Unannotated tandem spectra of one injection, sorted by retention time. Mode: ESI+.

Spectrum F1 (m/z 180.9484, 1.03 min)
#Ion m/z,relative abundance %
97.9713,6
101.0027,100
101.9479,7
102.9970,30
105.9801,7
114.9867,6
123.9946,7
124.9695,7
126.8925,6
134.9165,7
134.9456,7
135.1200,7
140.0081,6
141.9601,10
143.9949,6
144.9888,13
161.0370,7
162.9741,22

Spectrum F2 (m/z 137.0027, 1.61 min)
#Ion m/z,relative abundance %
90.9830,20
96.0431,6
97.9681,7
97.9927,81
98.9893,6
101.0034,5
102.9329,8
105.9800,7
106.9986,100
108.9948,11
114.9857,12
116.0041,32
118.0265,6
120.0438,5
120.9789,7
121.0381,6
134.9510,6
134.9778,6

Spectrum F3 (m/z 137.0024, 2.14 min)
#Ion m/z,relative abundance %
64.9939,6
97.9228,5
97.9942,100
99.9879,5
106.9994,87
108.0001,7
109.0197,7
116.0050,66
116.9683,5
117.0339,7
118.9950,5
120.9899,6
121.0417,5
124.9872,8
125.0102,6
134.9229,6
134.9788,6
135.1199,6

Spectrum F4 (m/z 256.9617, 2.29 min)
#Ion m/z,relative abundance %
129.0924,8
132.9581,9
134.9553,20
163.1780,8
176.9485,14
178.9468,100
179.9643,22
180.9424,13
182.9597,7
186.0443,8
196.9518,20
213.1379,9
218.0709,9
232.9626,8
237.1799,14
241.1690,8
255.1465,9
256.9597,18

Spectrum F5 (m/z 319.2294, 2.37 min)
#Ion m/z,relative abundance %
162.9732,100
163.9763,15
164.9677,14
166.9679,10
180.9853,18
209.9798,5
240.9880,97
241.9427,6
241.9927,12
242.9805,12
258.9967,15
273.9244,7
280.0557,5
288.9856,5
289.0634,6
290.9344,6
317.1637,6
319.2290,7

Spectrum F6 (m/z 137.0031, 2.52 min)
#Ion m/z,relative abundance %
90.9816,5
97.9928,100
98.9915,6
99.9898,5
104.0302,6
106.9992,36
109.0091,6
115.9640,5
116.0031,42
116.9068,5
116.9305,8
116.9702,10
118.9493,7
119.0210,5
123.9900,7
125.0049,5
125.0249,7
129.9576,7

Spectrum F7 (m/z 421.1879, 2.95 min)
#Ion m/z,relative abundance %
131.0900,6
193.0830,8
217.0870,6
219.0650,10
221.0453,6
235.1064,6
263.0831,8
264.9436,6
287.0868,10
289.1048,53
290.1078,7
291.1063,7
317.1361,12
371.1479,9
387.1753,13
389.1566,15
419.2549,7
421.1840,100

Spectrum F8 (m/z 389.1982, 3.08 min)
#Ion m/z,relative abundance %
70.8870,31
136.9735,39
216.9862,26
230.8923,27
230.9598,40
234.9566,48
291.1169,68
293.1243,28
294.0246,27
308.9805,100
326.9771,26
355.1839,38
357.1617,64
358.1630,36
358.1969,32
373.2007,44
374.2074,42
387.1663,31

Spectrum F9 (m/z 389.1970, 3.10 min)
#Ion m/z,relative abundance %
136.9731,13
149.0240,11
156.8862,12
221.0732,14
230.9593,13
259.1625,15
291.1158,17
302.1459,11
308.8992,13
308.9738,17
317.1375,20
331.1519,11
347.2079,11
357.1673,39
358.1708,12
371.1811,22
387.1767,25
389.1926,100

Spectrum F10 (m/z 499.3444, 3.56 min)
#Ion m/z,relative abundance %
100.9954,29
173.1002,33
201.0888,51
201.1679,34
299.1456,32
320.1531,35
332.3300,41
333.1818,31
367.7258,30
406.3691,32
407.3286,31
409.0094,34
413.3924,35
415.0654,29
422.8873,31
495.3304,36
497.3207,100
497.4830,38

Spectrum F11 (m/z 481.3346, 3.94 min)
#Ion m/z,relative abundance %
183.0461,6
215.0632,7
219.1542,8
226.9539,6
278.8613,7
280.9425,7
283.2457,7
337.0407,7
394.2325,6
397.1964,10
401.1705,6
404.9225,6
405.0026,7
419.2123,6
435.2074,6
467.5583,8
479.3132,23
481.3279,100

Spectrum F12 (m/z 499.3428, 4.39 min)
#Ion m/z,relative abundance %
155.0942,7
191.1779,6
220.9375,6
226.9500,8
264.1280,6
335.2782,6
351.0203,6
407.3293,11
423.9241,6
467.3148,11
479.3131,11
481.3253,23
482.3362,11
483.3502,6
496.3114,7
497.3217,34
497.4762,6
499.3389,100

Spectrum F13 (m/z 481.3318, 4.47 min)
#Ion m/z,relative abundance %
105.0684,9
131.0880,10
272.9803,9
285.7909,8
322.1693,10
326.9310,9
359.9783,9
362.1719,9
368.0437,8
381.1561,8
397.4326,10
403.2907,8
406.1055,10
431.4406,9
444.0118,8
479.2334,9
479.3140,53
481.3281,100

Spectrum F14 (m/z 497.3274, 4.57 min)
#Ion m/z,relative abundance %
193.1064,7
226.9544,9
305.1104,10
305.1764,7
337.9001,7
373.1431,6
395.2885,6
437.3066,16
438.3076,26
454.1507,6
455.3136,9
461.2992,12
462.3033,9
479.3120,50
480.3137,18
481.3207,8
495.3063,25
497.3243,100

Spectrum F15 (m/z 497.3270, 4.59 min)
#Ion m/z,relative abundance %
133.0411,6
137.0191,6
147.0296,7
226.9521,6
265.2030,8
286.8513,6
417.2950,8
422.5073,7
435.2931,6
437.3031,63
438.3027,12
455.3212,7
479.3120,38
480.3118,16
481.3208,11
494.2938,13
495.3065,24
497.3220,100

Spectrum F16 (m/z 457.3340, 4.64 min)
#Ion m/z,relative abundance %
107.9707,13
135.1180,19
147.1181,23
149.0997,22
159.1163,18
202.1262,18
205.1510,20
215.1115,14
217.1962,14
229.1195,17
272.2206,14
369.2391,15
423.3221,16
437.3105,16
439.3237,39
440.3378,30
441.3302,23
455.3110,100

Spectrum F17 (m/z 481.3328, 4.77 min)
#Ion m/z,relative abundance %
250.9001,7
257.1938,7
267.1775,7
269.1265,9
301.0874,6
314.8098,6
327.9247,6
354.0399,7
355.2056,6
360.2348,6
394.2327,7
399.2555,7
401.2588,7
403.1025,6
430.0027,8
464.2373,7
478.2982,7
481.3298,100

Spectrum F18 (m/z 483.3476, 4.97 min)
#Ion m/z,relative abundance %
160.9283,1
161.1303,1
163.9826,1
173.1004,1
270.1394,1
289.1412,1
298.8740,1
371.1845,1
379.2575,1
393.0397,1
398.0669,1
403.1352,1
404.9063,1
408.3740,1
431.0222,1
481.2644,1
481.3277,30
483.3450,100

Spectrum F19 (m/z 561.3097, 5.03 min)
#Ion m/z,relative abundance %
147.1190,7
175.1123,7
221.1330,7
281.8843,8
355.2170,8
383.1752,7
399.2557,7
402.8350,6
460.7149,9
465.3189,7
473.2955,6
481.2701,7
481.3263,10
483.3441,100
484.3467,47
485.3843,9
528.2953,7
559.3122,7

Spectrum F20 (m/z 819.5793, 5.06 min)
#Ion m/z,relative abundance %
288.9381,8
313.1930,8
357.2025,21
358.2123,8
359.2167,82
360.2313,13
361.1869,11
361.2336,17
362.2433,12
460.2998,8
475.5489,12
481.3308,11
483.3430,100
484.3476,39
485.3450,11
642.1053,8
744.2505,8
757.9745,8

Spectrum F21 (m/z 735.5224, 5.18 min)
#Ion m/z,relative abundance %
135.0486,8
184.0767,9
201.0473,9
226.9484,8
243.1305,8
275.1653,13
276.1664,9
377.2321,12
378.2245,9
419.0422,8
479.3340,8
480.3188,11
481.0655,7
481.3233,18
483.3434,100
484.3489,32
485.3512,9
491.2598,9

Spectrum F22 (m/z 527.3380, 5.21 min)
#Ion m/z,relative abundance %
169.1043,3
174.1049,3
177.0878,3
188.1519,3
265.1415,5
275.1249,3
275.1597,100
276.1618,17
277.1685,3
313.2129,3
327.1681,3
355.2430,3
372.8547,4
392.0779,4
423.9734,3
479.3156,4
525.2842,10
527.3301,3

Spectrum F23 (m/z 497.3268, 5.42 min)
#Ion m/z,relative abundance %
184.9418,6
226.9545,10
281.9515,5
342.1949,6
342.8063,6
389.2580,5
413.2045,6
437.3034,40
439.3215,24
440.3185,7
455.0766,5
479.3154,25
480.3168,9
481.3282,33
482.3333,6
494.5711,6
495.3075,23
497.3233,100

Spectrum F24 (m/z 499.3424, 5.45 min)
#Ion m/z,relative abundance %
76.9803,1
395.2907,2
403.2150,1
436.8194,1
437.3011,5
438.3052,1
439.3183,49
440.3227,17
441.3328,3
467.2734,2
479.3147,4
480.3192,2
481.3301,35
482.3305,14
483.3301,4
484.3455,1
497.3265,13
499.3400,100

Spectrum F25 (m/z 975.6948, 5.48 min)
#Ion m/z,relative abundance %
177.1569,4
227.9507,4
373.2202,3
423.2793,5
439.3169,60
440.3191,24
478.3752,4
479.3116,4
481.3281,34
482.3293,9
497.3181,10
498.3275,4
499.3393,100
500.3441,38
501.3415,9
502.3465,4
517.0518,3
975.6917,19

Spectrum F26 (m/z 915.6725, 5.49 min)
#Ion m/z,relative abundance %
128.9592,6
231.2168,5
395.1542,5
439.2047,15
439.3166,56
440.2145,8
440.3177,15
475.1636,6
481.3285,34
483.3489,8
495.3000,8
497.3203,13
498.3028,6
499.3366,100
500.2706,5
500.3403,27
841.2495,5
915.6832,9

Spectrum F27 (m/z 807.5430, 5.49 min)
#Ion m/z,relative abundance %
161.0927,7
176.9450,7
275.1615,8
289.1654,7
301.1913,8
305.2427,9
331.1867,40
332.2206,9
381.2414,8
395.2397,12
439.3179,32
440.3220,29
441.3251,10
481.3258,27
497.3081,21
499.3370,100
500.3442,32
501.3541,8

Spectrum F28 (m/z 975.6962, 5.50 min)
#Ion m/z,relative abundance %
226.9534,2
439.3180,16
440.3186,7
441.3213,3
478.8185,1
479.3067,1
481.3287,11
482.3360,4
483.3432,2
495.3012,1
497.3273,4
498.3275,3
499.3397,100
500.3423,34
501.3488,7
502.3428,3
515.3160,4
975.6908,10

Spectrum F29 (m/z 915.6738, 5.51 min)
#Ion m/z,relative abundance %
360.2427,8
439.2104,22
439.3179,88
440.2159,8
440.3182,25
441.3226,8
481.3240,43
482.3292,13
483.3336,10
493.3261,7
496.3069,8
497.3223,14
498.2965,7
499.3391,100
500.3435,33
501.3478,18
626.3930,7
915.6721,14

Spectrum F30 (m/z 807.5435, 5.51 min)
#Ion m/z,relative abundance %
139.8976,8
205.0915,9
331.1841,29
332.1877,9
333.2051,8
355.1909,9
390.2675,9
392.2689,8
439.3182,44
440.3160,21
481.3226,41
491.2682,9
499.3412,100
499.4390,9
500.3458,41
555.3354,8
606.5231,9
718.7216,8

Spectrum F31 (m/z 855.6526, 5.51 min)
#Ion m/z,relative abundance %
194.1341,8
329.1732,6
375.2187,9
381.2610,9
382.1904,7
394.2212,8
399.2281,7
400.0398,7
439.3202,100
440.3210,25
440.3789,8
441.3351,12
480.3538,7
499.3355,8
522.3380,8
652.2587,7
654.3801,7
810.4506,9

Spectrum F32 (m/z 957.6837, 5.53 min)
#Ion m/z,relative abundance %
395.2961,10
439.3169,55
440.3206,16
441.3299,7
479.3112,61
480.3160,23
481.3250,39
482.3257,19
483.3412,28
484.3476,16
495.3089,8
497.3222,22
499.3399,100
500.3416,31
501.3516,7
541.3289,11
757.2975,7
957.6824,7

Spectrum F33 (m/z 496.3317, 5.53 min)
#Ion m/z,relative abundance %
158.1108,1
382.3035,1
411.2466,1
423.2879,2
423.3202,1
428.3171,1
429.2636,2
438.3004,1
439.3189,100
440.3207,24
448.2791,1
460.3439,1
481.3284,29
482.3313,7
493.2887,1

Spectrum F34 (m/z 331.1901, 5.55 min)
#Ion m/z,relative abundance %
137.1032,4
158.0506,4
161.1332,4
192.9463,4
195.1151,4
196.0524,5
198.0976,5
203.0161,3
205.9961,3
207.1490,3
228.1462,3
240.1444,4
249.1451,8
295.2624,4
319.3000,3
327.2370,8
329.2064,4
331.1877,100

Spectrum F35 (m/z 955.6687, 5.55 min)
#Ion m/z,relative abundance %
122.1027,5
399.3355,5
438.3197,8
439.3188,49
440.3189,24
477.2443,5
479.3120,77
480.3184,22
481.3283,33
482.3273,13
483.3409,14
484.3467,9
497.3263,14
499.3396,100
500.3398,21
501.3500,6
541.3381,5
602.2906,5

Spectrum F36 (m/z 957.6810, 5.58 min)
#Ion m/z,relative abundance %
187.1540,9
437.2948,10
439.3153,60
440.3188,18
466.8189,9
479.3107,100
479.3750,9
480.3178,23
481.3256,41
482.3302,17
483.3391,26
484.3347,14
497.3245,18
499.3395,64
500.3429,30
501.3156,11
955.6464,13
955.6920,15

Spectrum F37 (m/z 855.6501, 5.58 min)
#Ion m/z,relative abundance %
240.1355,9
293.1834,9
357.1647,10
361.0933,8
375.2142,9
378.2320,8
379.2391,16
379.2662,8
438.2432,8
439.0686,8
439.3178,100
440.3233,35
443.2406,10
479.3132,8
481.3467,9
499.3340,14
624.4918,8
855.6385,11

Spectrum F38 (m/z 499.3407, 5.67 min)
#Ion m/z,relative abundance %
229.1969,9
329.8168,11
390.8739,12
427.0085,10
438.3094,13
439.3219,34
440.3220,10
441.3260,10
455.0473,9
464.3243,13
479.3148,31
480.3233,11
481.3263,28
482.3383,11
483.3371,11
496.3083,15
497.3241,71
499.3376,100

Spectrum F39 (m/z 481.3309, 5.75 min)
#Ion m/z,relative abundance %
98.0591,6
163.1991,6
188.1223,5
253.1282,6
269.1137,5
294.0157,6
308.9823,5
371.1595,5
372.1796,5
405.1480,5
437.6563,5
460.2032,5
469.3685,5
470.4990,5
472.8115,6
479.2648,19
479.3134,21
481.3298,100

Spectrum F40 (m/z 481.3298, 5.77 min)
#Ion m/z,relative abundance %
138.1026,9
153.0219,10
153.0883,9
165.1294,9
193.0487,11
211.1240,10
218.2099,11
232.1228,11
265.1096,10
334.8599,13
380.2825,9
413.8773,11
456.9850,10
463.3101,18
464.3226,10
479.2683,19
479.3154,14
481.3302,100

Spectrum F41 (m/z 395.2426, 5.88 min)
#Ion m/z,relative abundance %
119.0885,4
206.1902,4
207.1026,4
229.1610,4
233.1547,5
235.1307,45
236.1373,6
249.1450,14
250.1460,4
277.1315,4
289.1382,8
295.1600,6
307.1475,9
361.2350,38
362.2413,8
386.1926,4
393.2092,9
395.2392,100

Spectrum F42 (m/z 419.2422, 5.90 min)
#Ion m/z,relative abundance %
123.0389,8
135.0395,7
135.0776,7
178.0956,16
179.0666,19
194.0889,6
219.0991,100
220.1044,19
227.1998,7
229.1196,6
235.0876,6
247.1300,17
273.1457,39
325.2481,6
331.1503,33
332.1518,8
385.2393,7
419.2382,29

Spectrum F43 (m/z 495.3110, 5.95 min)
#Ion m/z,relative abundance %
121.0692,7
151.0074,8
190.0052,9
217.1618,8
226.9547,10
243.0935,9
271.0277,7
288.9174,7
337.2131,8
404.0153,9
435.2873,74
436.2931,17
439.3183,13
477.2967,36
478.3087,8
479.3216,12
493.2747,11
495.3059,100

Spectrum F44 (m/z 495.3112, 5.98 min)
#Ion m/z,relative abundance %
145.0789,2
334.8011,3
357.2454,3
410.7147,3
434.2796,3
435.2873,62
436.2857,21
437.2957,3
439.3187,5
453.2969,4
476.8048,3
477.2967,46
478.2956,26
479.3106,4
481.3291,5
491.1707,3
493.2910,10
495.3077,100

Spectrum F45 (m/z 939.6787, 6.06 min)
#Ion m/z,relative abundance %
226.9426,5
303.1258,5
344.1198,5
390.1777,5
479.2995,8
481.3294,100
482.3347,43
483.3364,28
484.3366,5
631.3302,6
716.8776,5
739.0770,5
739.1906,5
783.1761,5
795.1132,4
823.8791,4
853.9353,5
939.6763,5

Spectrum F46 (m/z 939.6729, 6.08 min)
#Ion m/z,relative abundance %
122.0960,6
223.0729,8
399.8645,7
477.2917,10
478.2964,6
479.3135,9
479.8434,6
481.3291,100
482.0913,7
482.3322,48
483.3286,10
539.2715,6
658.8271,8
679.2439,8
808.4852,6
897.1517,7
900.9712,7
939.6773,13

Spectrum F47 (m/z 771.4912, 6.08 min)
#Ion m/z,relative abundance %
158.9752,8
192.9379,6
265.9656,7
333.2041,26
335.1310,8
371.1706,6
390.8613,6
396.0766,7
461.2974,8
462.3058,8
465.2545,6
477.2875,9
481.3293,16
482.3383,11
635.0752,7
663.1971,9
664.2021,7
771.4813,100

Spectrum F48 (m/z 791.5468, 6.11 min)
#Ion m/z,relative abundance %
333.2015,18
334.2076,7
335.1280,31
336.1312,8
393.3472,4
396.2539,4
416.9165,4
428.7687,4
449.0616,4
462.3172,4
477.2968,11
478.2934,7
479.3050,6
481.3259,100
482.3312,40
483.3371,7
484.3375,6
645.7363,5

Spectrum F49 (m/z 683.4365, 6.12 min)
#Ion m/z,relative abundance %
120.9854,9
129.1013,8
168.0522,12
228.9549,9
236.1633,9
335.1359,9
370.8353,11
371.1554,9
373.1616,10
429.2593,9
445.2863,10
452.2051,9
457.9667,8
583.3271,9
622.3528,10
638.9767,8
644.0178,9
683.4290,100

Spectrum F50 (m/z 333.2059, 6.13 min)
#Ion m/z,relative abundance %
123.0852,1
145.1003,1
165.0480,1
178.9465,1
178.9758,1
191.1034,1
205.0820,1
205.1214,1
215.8606,1
246.1581,10
247.1634,3
258.2893,1
262.1300,1
278.1501,2
287.1632,1
301.1354,2
331.2235,1
333.2032,100

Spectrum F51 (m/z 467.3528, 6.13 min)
#Ion m/z,relative abundance %
151.1095,9
173.0846,8
194.1115,7
194.9359,9
211.1464,9
215.1360,8
219.1805,8
235.0972,7
267.2064,7
268.0986,8
283.1684,9
297.2108,7
335.1248,7
401.1502,8
432.3661,8
449.3318,7
464.2752,9
467.3499,100

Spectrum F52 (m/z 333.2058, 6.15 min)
#Ion m/z,relative abundance %
106.0868,1
157.0612,1
165.0903,1
191.1037,2
205.1183,4
206.1224,2
232.1402,3
245.1525,2
246.1597,23
247.1639,4
248.1650,1
263.1628,2
278.1491,2
287.1653,2
288.8506,1
315.1877,1
331.1877,2
333.2042,100

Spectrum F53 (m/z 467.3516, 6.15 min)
#Ion m/z,relative abundance %
106.9969,7
138.1796,6
172.0443,9
189.1602,8
201.1570,6
225.0063,9
236.8801,7
242.2898,6
261.2315,11
315.2228,6
373.2701,6
407.3415,6
417.1979,7
419.8160,8
449.3326,7
464.2889,7
467.3480,100

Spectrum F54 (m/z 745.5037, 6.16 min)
#Ion m/z,relative abundance %
129.9851,2
133.9865,2
273.1149,2
295.9431,2
301.1409,100
302.1448,14
308.1251,2
318.8553,3
391.1642,3
467.3482,20
467.4339,3
468.3548,7
548.8160,3
573.7587,3
616.1878,2
633.3157,2
642.0862,2
698.2196,2

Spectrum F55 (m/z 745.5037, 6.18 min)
#Ion m/z,relative abundance %
241.1323,4
243.0678,3
270.2180,4
291.1484,4
301.1406,100
301.2550,4
302.1440,14
303.1512,9
304.1503,4
304.1896,3
406.8512,3
459.1650,4
463.3198,3
467.3506,22
468.3560,11
490.2709,4
493.2811,3
743.4305,5

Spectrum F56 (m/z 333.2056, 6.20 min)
#Ion m/z,relative abundance %
191.0994,6
205.1176,6
206.1267,10
232.1417,29
235.1522,6
246.1581,28
247.1588,7
249.1374,6
261.1456,6
264.1353,7
273.1430,10
278.1528,6
287.1620,79
288.1646,19
315.1936,7
331.1820,13
331.2125,6
333.2039,100

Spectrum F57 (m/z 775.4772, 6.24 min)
#Ion m/z,relative abundance %
131.0835,5
202.1577,6
216.8711,6
226.9489,6
247.1273,12
301.1415,100
302.1433,13
321.2090,6
333.2003,26
367.1736,6
424.9015,6
499.3654,7
611.2379,7
665.1054,6
685.4674,6
735.4441,7
772.4739,7
773.4956,7

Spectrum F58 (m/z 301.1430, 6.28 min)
#Ion m/z,relative abundance %
162.9725,3
176.1119,2
183.1163,3
198.0470,3
199.1116,2
200.0885,3
220.1426,3
220.9354,6
231.1319,2
241.1479,2
256.0111,2
258.2769,3
263.2298,3
275.0260,2
290.6870,2
295.2143,2
299.2737,3
301.1406,100

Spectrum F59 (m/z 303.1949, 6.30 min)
#Ion m/z,relative abundance %
109.0511,2
133.1010,3
188.0128,3
196.0997,2
204.8863,3
212.1227,3
222.0338,3
223.1360,3
232.1445,4
238.1378,3
241.1542,5
241.1852,3
253.1712,3
271.2664,3
275.0988,2
301.1377,29
301.1740,4
303.1924,100

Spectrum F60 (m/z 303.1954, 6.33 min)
#Ion m/z,relative abundance %
117.0040,3
157.0538,4
170.8378,3
214.1480,3
223.1444,5
232.1447,6
241.1543,3
242.9255,3
250.1604,4
252.1250,3
252.7891,3
254.1263,3
259.1639,7
262.1702,3
275.1286,3
275.1814,3
301.1407,12
303.1943,100

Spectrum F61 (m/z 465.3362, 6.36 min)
#Ion m/z,relative abundance %
97.9447,11
128.0613,8
162.9778,9
182.1697,9
183.0303,8
197.1352,16
202.1295,8
369.4082,10
385.2979,10
407.3290,8
440.1744,9
449.3457,10
450.2997,8
462.3016,8
462.3829,9
463.3056,100
463.7749,8
465.3318,52

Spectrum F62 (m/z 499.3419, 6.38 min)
#Ion m/z,relative abundance %
397.3027,5
421.3064,8
422.3093,6
436.3228,6
437.3030,59
438.3052,24
439.3097,8
449.3069,9
450.2939,5
463.3152,6
465.3339,19
466.3365,5
479.3134,33
480.3157,14
481.3232,11
482.3321,4
497.3255,100
499.3388,56

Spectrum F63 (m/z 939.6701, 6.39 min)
#Ion m/z,relative abundance %
331.2240,7
341.2198,6
343.2633,9
437.3025,21
438.2983,8
455.2378,7
465.3350,40
466.3330,19
479.3128,20
480.3138,15
481.3273,100
482.3310,27
483.3332,17
497.3268,32
498.3309,21
499.3407,13
699.9043,7
939.6614,10

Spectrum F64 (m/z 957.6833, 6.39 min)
#Ion m/z,relative abundance %
175.1257,7
437.2986,10
438.3187,6
439.3116,11
465.3329,13
479.3145,17
480.3116,8
481.3264,100
482.3314,64
482.4588,11
483.3311,14
486.0547,6
487.2578,6
497.3213,51
498.3274,23
499.3385,12
505.3343,6
727.5099,6

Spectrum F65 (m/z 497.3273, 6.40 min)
#Ion m/z,relative abundance %
226.9530,1
337.2112,1
409.3070,1
421.3089,2
435.3217,1
436.2992,1
437.3036,43
438.3078,10
439.3152,3
449.3009,1
464.3288,1
465.3357,4
466.3384,2
479.3141,40
480.3170,11
481.3251,5
482.3337,1
497.3249,100

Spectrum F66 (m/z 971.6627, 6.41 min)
#Ion m/z,relative abundance %
415.3300,3
421.3131,4
437.3048,51
438.3077,15
439.3106,10
479.3131,29
480.3160,11
481.3224,7
482.3347,4
495.3036,8
497.3225,100
498.3275,35
499.3372,25
500.3451,7
511.3335,3
513.2936,3
513.3069,3
971.6685,14

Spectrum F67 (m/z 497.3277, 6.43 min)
#Ion m/z,relative abundance %
337.2122,1
421.3059,1
436.2909,1
437.3020,56
438.3057,15
439.3123,4
440.3087,1
449.2999,1
455.3100,1
464.3282,1
465.3299,3
466.3353,1
479.3139,46
480.3158,15
481.3249,3
482.3283,1
495.3102,1
497.3253,100

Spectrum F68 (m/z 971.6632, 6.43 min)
#Ion m/z,relative abundance %
337.2121,5
406.3297,2
408.2934,2
437.3014,59
438.3053,13
439.3090,6
479.1022,2
479.3123,23
480.3173,14
481.3272,5
482.3286,2
496.3250,2
497.3230,100
498.3271,35
499.3326,24
500.3446,4
513.2947,2
971.6605,8

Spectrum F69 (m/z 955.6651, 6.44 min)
#Ion m/z,relative abundance %
357.1589,6
359.3816,6
376.8895,6
403.2024,9
437.3046,17
438.3013,14
439.3098,9
463.3201,10
477.2938,7
479.3123,39
480.3150,11
481.3264,56
482.3294,38
497.3232,100
498.3260,27
499.3247,12
513.2999,7
700.9410,6

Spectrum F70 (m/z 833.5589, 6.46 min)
#Ion m/z,relative abundance %
158.9623,8
226.9487,11
359.2207,100
360.2237,30
361.2284,12
363.2547,24
376.2556,9
377.2314,13
390.2625,7
419.1736,9
437.3002,44
438.3060,12
479.3050,19
497.3205,82
498.3269,33
499.3345,7
567.3680,7
585.7092,9

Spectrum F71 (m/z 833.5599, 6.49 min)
#Ion m/z,relative abundance %
148.0786,6
226.9564,7
243.1108,7
288.9157,6
359.2169,100
360.2258,22
361.1692,6
374.9436,6
375.2075,8
377.2252,11
378.2228,6
388.1811,6
419.1626,7
437.2968,15
479.2997,9
497.3183,26
498.3242,11
743.9293,6

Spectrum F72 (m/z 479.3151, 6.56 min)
#Ion m/z,relative abundance %
121.0887,9
129.0722,8
147.0177,9
226.9482,8
263.1492,7
304.7144,9
305.2253,6
347.2275,8
363.1800,8
417.2347,7
440.0030,7
441.3191,7
441.8670,7
459.2781,9
462.1901,6
463.3265,10
477.2953,13
479.3149,100

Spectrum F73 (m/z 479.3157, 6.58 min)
#Ion m/z,relative abundance %
107.0875,6
147.1239,5
155.0547,5
157.0986,4
161.0948,4
174.1445,5
193.0955,5
253.1942,4
275.2473,5
281.1463,4
341.1643,4
397.1697,4
409.2274,5
449.2850,4
456.9930,4
477.2745,6
477.3030,5
479.3123,100

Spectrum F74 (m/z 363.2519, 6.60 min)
#Ion m/z,relative abundance %
177.1329,4
190.1337,4
195.1419,5
209.1617,4
226.9570,5
235.0304,4
254.0213,4
259.1766,5
279.0509,4
282.9143,7
286.3083,9
290.2289,4
301.2635,4
322.0868,4
343.2333,4
361.1419,8
361.2333,19
363.2498,100

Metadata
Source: Cyanobacteria
Mass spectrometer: maXis
Preparation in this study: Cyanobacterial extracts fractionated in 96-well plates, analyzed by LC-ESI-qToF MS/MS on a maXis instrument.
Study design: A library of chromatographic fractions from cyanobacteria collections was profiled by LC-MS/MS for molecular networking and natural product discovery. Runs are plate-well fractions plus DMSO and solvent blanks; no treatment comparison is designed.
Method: LC-ESI-qToF MS/MS, maXis
Study: Cyanobacteria
Accession: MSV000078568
